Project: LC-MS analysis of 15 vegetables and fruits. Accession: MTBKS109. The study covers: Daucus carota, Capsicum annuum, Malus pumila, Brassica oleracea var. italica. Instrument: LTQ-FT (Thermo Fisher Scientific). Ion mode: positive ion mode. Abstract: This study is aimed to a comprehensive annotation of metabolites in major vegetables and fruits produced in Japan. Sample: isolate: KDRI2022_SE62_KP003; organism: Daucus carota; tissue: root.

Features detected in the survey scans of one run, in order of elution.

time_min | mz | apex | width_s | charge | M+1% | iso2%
101.41 | 472.277 | 1.1e4 | 87 | - | - | -
101.47 | 954.860 | 2.6e4 | 19 | - | - | -
101.53 | 684.615 | 1.3e4 | 45 | - | - | -
101.59 | 677.020 | 5.8e4 | 25 | - | - | -
101.59 | 409.223 | 1.7e4 | 47 | - | - | -
101.59 | 939.878 | 1.3e4 | 41 | - | - | -
101.59 | 392.228 | 1.1e4 | 79 | - | - | -
101.59 | 577.131 | 8.8e3 | 22 | - | - | -
101.64 | 951.843 | 4.2e4 | 116 | 1 | 80 | -
101.64 | 953.855 | 3.6e4 | 170 | - | - | -
101.64 | 614.182 | 3.1e4 | 68 | - | - | -
101.64 | 496.284 | 1.3e4 | 22 | - | - | -
101.64 | 584.329 | 1.2e4 | 18 | - | - | -
101.64 | 506.294 | 1.0e4 | 30 | - | - | -
101.69 | 674.487 | 2.3e4 | 34 | - | - | -
101.69 | 642.565 | 1.5e4 | 38 | - | - | -
101.69 | 687.195 | 1.1e4 | 44 | - | - | -
101.75 | 631.113 | 2.9e4 | 51 | - | - | -
101.75 | 632.115 | 2.2e4 | 51 | 1 | 66 | -
101.75 | 441.959 | 1.6e4 | 23 | - | - | -
101.75 | 527.436 | 1.6e4 | 53 | - | - | -
101.75 | 602.338 | 1.3e4 | 61 | - | - | -
101.75 | 436.254 | 1.3e4 | 149 | - | - | -
101.75 | 746.575 | 9.2e3 | 30 | - | - | -
101.75 | 398.238 | 6.7e3 | 21 | - | - | -
101.83 | 624.198 | 4.8e4 | 34 | 1 | 57 | 39
101.83 | 638.215 | 4.0e4 | 55 | 1 | 59 | 43
101.83 | 657.572 | 1.5e4 | 34 | - | - | -
101.83 | 939.862 | 1.4e4 | 31 | - | - | -
101.90 | 482.405 | 4.5e4 | 30 | - | - | -
101.90 | 676.378 | 9.8e3 | 30 | - | - | -
101.98 | 624.202 | 4.5e4 | 59 | 1 | 60 | 41
101.98 | 391.286 | 1.5e4 | 27 | - | - | -
101.98 | 280.263 | 1.5e4 | 19 | - | - | -
101.98 | 562.315 | 1.2e4 | 34 | - | - | -
101.98 | 610.385 | 8.8e3 | 33 | - | - | -
102.04 | 438.379 | 2.6e4 | 31 | - | - | -
102.04 | 538.315 | 1.2e4 | 30 | - | - | -
102.04 | 552.332 | 1.1e4 | 105 | - | - | -
102.10 | 338.342 | 2.0e4 | 194 | - | - | -
